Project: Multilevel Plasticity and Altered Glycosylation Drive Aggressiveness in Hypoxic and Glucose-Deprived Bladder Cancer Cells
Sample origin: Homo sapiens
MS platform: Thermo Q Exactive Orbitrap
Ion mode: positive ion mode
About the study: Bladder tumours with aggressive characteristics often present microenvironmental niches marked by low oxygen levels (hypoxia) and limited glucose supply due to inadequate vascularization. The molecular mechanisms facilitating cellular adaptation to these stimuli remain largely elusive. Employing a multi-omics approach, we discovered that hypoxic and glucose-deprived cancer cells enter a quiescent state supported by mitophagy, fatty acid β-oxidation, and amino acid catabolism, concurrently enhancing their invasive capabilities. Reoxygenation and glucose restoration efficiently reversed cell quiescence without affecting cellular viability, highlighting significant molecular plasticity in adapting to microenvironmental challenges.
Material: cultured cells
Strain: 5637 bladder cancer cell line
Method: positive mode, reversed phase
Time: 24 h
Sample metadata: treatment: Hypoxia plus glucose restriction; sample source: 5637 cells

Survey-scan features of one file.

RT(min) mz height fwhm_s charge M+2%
0.40 90.0090 2.0e5 13 - -
0.40 113.9606 1.4e5 13 - -
0.40 164.1150 7.7e4 28 - -
0.42 99.0142 3.4e5 20 - -
0.42 136.0382 1.5e5 6 - -
0.42 92.5229 7.8e4 24 - -
0.42 130.9614 7.7e4 18 - -
0.42 136.0042 7.7e4 6 - -
0.42 141.9826 6.7e4 13 - -
0.42 84.0120 6.5e4 23 - -
0.44 99.0340 9.1e4 39 - -
0.44 109.0222 8.1e4 14 - -
0.44 117.9352 7.7e4 14 - -
0.44 164.1071 7.4e4 10 - -
0.44 172.1121 6.7e4 19 - -
0.46 120.0279 9.9e4 20 - -
0.46 112.0954 7.0e4 39 - -
0.46 297.9253 6.7e4 14 - -
0.48 83.0395 7.5e4 15 - -
0.48 224.0758 7.2e4 35 - -
0.48 178.9908 7.0e4 23 - -
0.48 139.0942 6.3e4 14 - -
0.48 162.9834 6.0e4 22 - -
0.48 211.1692 5.9e4 18 - -
0.48 127.0470 5.7e4 9 - -
0.50 207.9853 7.0e4 10 - -
0.50 109.0110 6.8e4 21 - -
0.50 138.0911 6.2e4 13 - -
0.53 130.0434 7.5e4 22 - -
0.53 132.0808 6.7e4 14 - -
0.53 218.0237 6.7e4 12 - -
0.53 195.1379 6.4e4 15 - -
0.53 195.9935 6.4e4 17 - -
0.55 141.9541 7.2e4 8 - -
0.55 117.9599 7.1e4 6 - -
0.55 164.0788 6.9e4 13 - -
0.55 113.9697 6.8e4 10 - -
0.55 96.9612 6.2e4 15 - -
0.55 112.0235 6.0e4 9 - -
0.55 205.1589 5.1e4 9 - -
0.57 109.0228 1.0e5 12 - -
0.57 136.0045 9.4e4 9 - -
0.57 231.0551 6.2e4 14 - -
0.57 182.0290 6.1e4 10 - -
0.57 116.9722 5.5e4 13 - -
0.59 141.9645 1.5e5 13 - -
0.59 113.9683 1.5e5 17 - -
0.59 111.0395 6.4e4 9 - -
0.59 290.9120 6.3e4 9 - -
0.61 103.0951 6.6e4 9 - -
0.61 175.1117 6.6e4 6 - -
0.61 123.0553 6.1e4 5 - -
0.63 149.9560 7.5e4 19 - -
0.63 167.9538 7.2e4 15 - -
0.63 117.0549 6.0e4 12 - -
0.63 162.0549 5.9e4 10 - -
0.65 83.0382 2.8e5 8 - -
0.65 111.0099 2.7e5 8 - -
0.65 130.0169 2.7e5 8 - -
0.65 125.0381 2.1e5 8 - -
0.65 151.9497 1.7e5 6 - -
0.65 83.0394 1.4e5 8 - -
0.65 124.0246 1.4e5 8 - -
0.65 102.0223 1.3e5 8 - -
0.65 84.0120 1.2e5 6 - -
0.65 101.0257 1.1e5 6 - -
0.65 201.0608 1.1e5 9 - -
0.65 216.9507 8.3e4 6 - -
0.65 105.0037 7.3e4 5 - -
0.65 247.2056 6.4e4 5 - -
0.68 149.9529 3.1e5 6 - -
0.68 170.0925 9.3e4 8 - -
0.68 161.1285 7.9e4 5 - -
0.70 146.1652 2.1e5 9 - -
0.70 189.1347 1.2e5 9 - -
0.72 272.9442 2.1e5 5 - -
0.72 173.0785 2.1e5 5 - -
0.72 197.9199 2.0e5 5 - -
0.74 168.9660 3.3e5 5 - -
0.74 111.0533 3.1e5 7 - -
0.74 236.9069 2.7e5 5 - -
0.74 191.0767 2.6e5 5 - -
0.74 209.1148 2.6e5 7 - -
0.74 183.0629 2.6e5 7 - -
0.74 237.1460 2.5e5 7 - -
0.74 150.0891 2.0e5 5 - -
0.74 143.0681 2.0e5 7 - -
0.74 165.0892 2.0e5 8 - -
0.74 169.0947 1.9e5 5 - -
0.74 533.4539 1.8e5 5 - -
0.74 215.1254 1.8e5 5 - -
0.74 197.0785 1.6e5 5 - -
0.74 271.1877 1.4e5 5 - -
0.74 309.2035 1.4e5 5 - -
0.74 273.1671 1.4e5 7 - -
0.74 519.4383 1.1e5 5 - -
0.74 225.1097 1.0e5 5 - -
0.76 139.0730 3.4e5 7 - -
0.76 125.0212 3.0e5 5 - -
0.76 257.0420 2.5e5 5 - -
0.76 164.1048 1.7e5 7 - -
0.76 320.8679 1.4e5 7 - -
0.79 265.1116 1.7e5 9 - -
0.81 399.1442 3.3e5 9 - -
0.81 105.1045 3.2e5 4 - -
0.81 137.0708 2.9e5 9 - -
0.81 106.0502 2.2e5 5 - -
0.81 76.0400 1.9e5 4 - -
0.81 296.1160 1.4e5 6 - -
0.81 164.0082 1.2e5 8 - -
0.83 207.9983 3.6e5 5 - -
0.83 311.9829 2.8e5 4 - -
0.83 129.0660 2.6e5 8 - -
0.83 114.0666 2.6e5 11 - -
0.83 221.1536 2.2e5 82 - -
0.83 158.9220 2.1e5 8 - -
0.83 201.9275 1.9e5 6 - -
0.83 297.9674 1.7e5 5 - -
0.83 304.0319 1.4e5 5 - -
0.83 127.0215 7.4e4 11 - -
0.85 70.0659 2.9e5 6 - -
0.85 262.9068 2.8e5 9 - -
0.85 173.0422 1.9e5 5 - -
0.85 135.1170 1.6e5 212 - -
0.85 144.1019 1.6e5 10 - -
0.85 91.0548 1.2e5 111 - -
0.85 278.8806 1.1e5 5 - -
0.85 101.0966 1.1e5 8 - -
0.85 139.0194 9.0e4 14 - -
0.85 82.0658 8.9e4 15 - -
0.85 155.1430 7.4e4 9 - -
0.85 237.9563 7.2e4 8 - -
0.87 184.0054 1.1e5 13 - -
0.87 105.0339 7.0e4 6 - -
0.89 178.1227 2.1e5 493 - -
0.89 119.0494 1.5e5 10 - -
0.89 346.0380 1.2e5 9 - -
0.89 207.1744 9.7e4 69 - -
0.89 150.0915 9.6e4 9 - -
0.89 124.0760 7.5e4 12 - -
0.89 195.1380 6.0e4 5 - -
0.91 136.1121 3.4e5 10 - -
0.91 173.0786 3.1e5 13 - -
0.91 141.0368 1.2e5 376 - -
0.91 83.0611 1.1e5 10 - -
0.91 210.1489 1.1e5 6 - -
0.91 110.0605 1.0e5 205 - -
0.91 139.0744 9.7e4 26 - -
0.91 140.0115 7.6e4 11 - -
0.93 229.9067 3.0e5 9 - -
0.93 163.9560 1.9e5 8 - -
0.93 117.9549 1.8e5 10 - -
0.93 195.1229 1.6e5 9 - -
0.93 251.8886 1.4e5 10 - -
0.93 275.9346 1.3e5 6 - -
0.93 130.1592 1.2e5 13 - -
0.93 231.9038 1.1e5 5 - -
0.93 272.8623 1.0e5 7 - -
0.93 143.0038 9.0e4 5 - -
0.93 268.8209 7.7e4 6 - -
0.93 193.1588 7.5e4 71 - -
0.93 149.0601 6.7e4 8 - -
0.96 171.9595 3.5e5 13 - -
0.96 156.9841 2.9e5 9 - -
0.96 136.9312 2.3e5 21 - -
0.96 291.9067 2.1e5 9 - -
0.96 141.0064 2.1e5 13 - -
0.96 173.9566 1.7e5 15 - -
0.96 133.9681 1.5e5 10 - -
0.96 129.9347 1.5e5 17 - -
0.96 203.0067 1.4e5 12 - -
0.96 174.0343 1.3e5 9 - -
0.96 148.9435 1.3e5 30 - -
0.96 117.9908 1.0e5 23 - -
0.96 158.9812 9.7e4 8 - -
0.96 124.0589 8.9e4 10 - -
0.96 271.1878 8.3e4 14 - -
0.96 90.0082 7.9e4 8 - -
0.96 168.1245 7.4e4 10 - -
0.96 101.0796 6.6e4 8 - -
0.98 192.9333 3.4e5 13 - -
0.98 211.9406 2.8e5 22 - -
0.98 154.9417 2.5e5 27 - -
0.98 132.9301 2.1e5 18 - -
0.98 169.0059 1.8e5 10 - -
0.98 233.9596 1.7e5 12 - -
0.98 170.9610 1.5e5 15 - -
0.98 190.9898 1.1e5 7 - -
0.98 157.0553 1.0e5 6 - -
0.98 191.9348 9.5e4 14 - -
0.98 161.0058 8.4e4 8 - -
0.98 283.9423 8.2e4 9 - -
0.98 213.9832 6.3e4 7 - -
1.00 99.0140 2.8e5 8 - -
1.00 151.9374 2.6e5 25 - -
1.00 116.0290 1.9e5 13 - -
1.00 126.9826 1.6e5 10 - -
1.00 86.0264 1.5e5 16 - -
1.00 171.0988 1.5e5 15 - -
1.00 110.5222 1.2e5 10 - -
